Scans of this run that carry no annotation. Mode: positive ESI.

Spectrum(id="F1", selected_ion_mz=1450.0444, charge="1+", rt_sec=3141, masses=[692.726,704.855,716.651,717.537,718.675,719.739,730.766,732.499,733.687,734.653,735.413,746.779,748.777,758.665,772.839,899.687,917.530,1391.190], heights=[22,3,100,8,20,2,12,20,13,85,7,4,17,17,5,9,6,4])

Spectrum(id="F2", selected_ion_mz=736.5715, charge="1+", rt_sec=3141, masses=[124.999,184.072,185.076,186.077], heights=[3,100,25,11])

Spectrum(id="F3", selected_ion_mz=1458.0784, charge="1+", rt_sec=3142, masses=[690.741,691.667,692.702,693.582,702.519,706.865,715.886,716.811,720.741,742.804,766.780,768.774,780.744,875.833,881.114,909.708,949.933,1110.789], heights=[6,5,100,5,3,5,3,15,5,8,86,13,14,3,3,3,8,3])

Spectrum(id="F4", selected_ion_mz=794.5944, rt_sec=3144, masses=[183.978,184.995,185.995,527.439,553.426,611.516,653.599,735.533], heights=[100,13,3,3,2,4,5,14])

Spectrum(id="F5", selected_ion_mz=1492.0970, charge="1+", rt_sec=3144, masses=[733.817,734.664,746.695,748.688,756.674,757.848,758.650,759.550,760.589,772.678,917.829,941.745,1433.247], heights=[3,90,7,14,2,5,100,3,3,16,5,6,6])

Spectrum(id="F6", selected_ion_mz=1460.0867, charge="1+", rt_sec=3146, masses=[692.753,693.771,694.754,717.704,718.684,732.659,742.623,744.792,759.040,766.684,767.983,768.776,859.381,951.054,951.802,1022.020,1277.217,1441.914], heights=[33,61,12,15,43,13,36,35,9,12,21,100,11,11,11,11,9,13])

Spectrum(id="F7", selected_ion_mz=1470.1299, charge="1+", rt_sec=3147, masses=[734.727,735.702,736.657,748.701,749.721,750.720,917.712,918.759,919.736,1411.251], heights=[61,100,52,8,14,9,2,6,5,6])

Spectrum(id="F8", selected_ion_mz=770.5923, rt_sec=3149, masses=[184.070,185.052,186.054,629.673,710.611,711.649,727.560], heights=[100,26,7,4,3,5,14])

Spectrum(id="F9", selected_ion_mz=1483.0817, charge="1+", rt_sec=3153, masses=[716.631,718.633,732.776,734.713,735.731,736.712,737.690,747.769,748.748,749.874,750.627,766.700,768.688,780.710,782.832,899.802,1116.425,1425.168], heights=[50,82,19,73,19,43,23,42,60,73,100,86,61,22,16,15,16,24])

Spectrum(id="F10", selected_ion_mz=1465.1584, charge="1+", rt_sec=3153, masses=[713.617,731.693,734.634,735.661,745.695,748.655,917.684,918.457], heights=[3,58,76,2,4,9,100,3])

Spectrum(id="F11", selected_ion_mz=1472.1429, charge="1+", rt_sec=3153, masses=[124.999,184.072,185.076,186.077], heights=[3,100,21,11])

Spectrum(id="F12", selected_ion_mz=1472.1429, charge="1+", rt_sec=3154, masses=[734.609,735.648,736.646,737.626,738.633,748.656,749.740,750.665,751.669,752.601,821.841,918.751,919.809,920.764,921.733,1413.275], heights=[23,77,100,70,24,3,9,11,9,3,2,3,4,7,3,6])

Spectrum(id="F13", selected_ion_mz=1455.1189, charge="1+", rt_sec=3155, masses=[718.673,719.661,720.602,721.595,733.811,734.617,735.600,736.689,737.738,748.753,749.699,750.707,903.915,904.807,917.727,918.765,919.796,1396.259], heights=[19,44,100,64,4,83,88,19,15,3,14,4,6,6,4,11,6,16])

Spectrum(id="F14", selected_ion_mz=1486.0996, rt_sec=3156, masses=[718.613,719.746,720.756,732.756,734.782,735.709,736.741,750.722,751.757,752.676,766.719,768.745,769.731,901.874,951.850,1112.925,1119.104,1120.548], heights=[58,28,26,28,19,20,16,22,54,39,16,100,12,10,9,11,38,22])

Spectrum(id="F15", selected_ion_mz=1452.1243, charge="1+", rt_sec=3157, masses=[716.639,717.739,718.678,732.696,734.645,735.634,736.657,748.661,901.643,917.700,1393.158], heights=[4,7,100,11,64,8,3,13,4,10,6])

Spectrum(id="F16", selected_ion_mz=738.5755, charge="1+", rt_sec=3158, masses=[124.999,184.072,185.076,186.077,187.080], heights=[4,100,44,49,12])

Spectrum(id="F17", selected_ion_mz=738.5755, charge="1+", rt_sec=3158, masses=[184.027,185.043,186.046,187.017,679.557], heights=[100,52,52,14,14])

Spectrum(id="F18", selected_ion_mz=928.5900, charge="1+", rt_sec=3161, masses=[284.250,512.513,555.518,561.189,568.355,588.646,597.935,604.276,615.361,685.663,734.700,746.477,800.534,804.317,868.458,869.750,893.135,910.822], heights=[69,64,68,58,43,46,42,81,63,46,42,41,34,43,64,54,62,100])

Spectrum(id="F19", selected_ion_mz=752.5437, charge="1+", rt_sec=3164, masses=[184.137,185.133,361.343,362.400,363.316,364.309,365.284,366.355,387.348,388.441,389.367,390.317,391.318,392.323,610.894,611.620,693.488,734.637], heights=[12,5,9,29,19,69,92,52,18,46,33,59,100,57,7,25,6,78])

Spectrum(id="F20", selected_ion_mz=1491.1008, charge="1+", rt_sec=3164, masses=[146.981,184.072,198.088,447.267,551.499,552.502,573.483,574.487,697.475,698.478,754.229,756.543,757.550,991.543,1047.000,1088.092,1155.578,1298.521], heights=[100,47,9,5,30,24,70,46,55,42,5,31,30,5,6,5,5,13])

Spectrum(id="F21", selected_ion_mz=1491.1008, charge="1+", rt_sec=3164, masses=[551.574,552.587,573.569,574.581,697.554,698.565,748.681,749.687,756.654,757.617,758.327], heights=[4,3,16,10,21,16,9,12,100,92,5])

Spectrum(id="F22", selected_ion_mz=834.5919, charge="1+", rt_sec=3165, masses=[183.998,249.945,267.936,322.006,478.443,479.445,506.298,551.658,560.259,577.423,578.320,649.546,650.597,744.478,773.552,774.584,775.579,816.563], heights=[100,4,8,3,3,3,7,2,11,3,4,6,6,2,11,39,15,15])

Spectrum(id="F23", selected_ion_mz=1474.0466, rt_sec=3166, masses=[732.770,734.748,735.729,736.718,737.672,738.718,739.677,740.638,749.923,750.605,751.673,752.729,756.780,758.780,920.916,921.764,1414.469,1415.307], heights=[5,8,37,46,100,63,36,13,4,12,14,12,7,4,4,4,6,7])

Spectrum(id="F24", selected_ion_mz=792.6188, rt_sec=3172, masses=[183.968,552.507,607.688,651.595,732.689,733.689,734.607,735.337,774.579], heights=[57,3,8,100,2,6,78,4,4])

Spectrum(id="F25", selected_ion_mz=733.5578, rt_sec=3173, masses=[183.995,184.979,267.256,293.322,497.272,550.547,551.355,552.485,715.717], heights=[100,20,4,10,2,2,3,3,7])

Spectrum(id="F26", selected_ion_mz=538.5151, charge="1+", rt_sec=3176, masses=[149.044,151.041,167.055,184.072,264.267,281.050,282.051,283.046,299.060,300.061,301.057,304.903,322.913,346.972,361.027,417.032,419.850,478.861], heights=[89,21,22,70,39,53,19,66,76,35,100,18,27,35,23,62,52,32])

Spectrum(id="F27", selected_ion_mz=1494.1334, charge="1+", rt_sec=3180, masses=[734.625,735.674,736.651,748.665,749.729,757.593,758.656,759.723,760.637,761.374,773.768,774.669,917.702,943.784,1435.196], heights=[95,14,5,16,3,2,11,17,100,3,2,16,5,6,8])

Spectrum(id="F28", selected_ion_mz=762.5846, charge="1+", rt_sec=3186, masses=[184.019,185.001,186.027,378.344,478.450,479.395,633.762,719.506], heights=[100,25,11,2,3,2,2,2])

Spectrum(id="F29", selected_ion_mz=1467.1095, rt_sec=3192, masses=[706.600,731.753,732.667,733.642,734.682,735.678,736.688,746.715,747.739,748.692,749.656,761.765,915.728,916.839,917.729,918.847,919.835,1408.225], heights=[3,4,85,97,100,98,7,13,14,14,12,3,7,5,7,15,7,11])

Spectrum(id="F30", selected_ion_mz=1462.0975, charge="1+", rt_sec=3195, masses=[482.501,573.714,574.698,669.572,718.631,728.730,731.640,734.709,735.800,746.733,748.737,756.691,760.624,884.750,888.896,1205.853,1418.168,1444.112], heights=[13,20,19,18,13,100,13,21,21,15,47,72,10,24,15,11,19,14])

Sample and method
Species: Mus musculus
Mass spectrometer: LTQ Orbitrap Velos Pro
This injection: method: lipidomics LC-MS/MS positive mode, LTQ Orbitrap Velos Pro; material: lung; time: 2 days
Dataset: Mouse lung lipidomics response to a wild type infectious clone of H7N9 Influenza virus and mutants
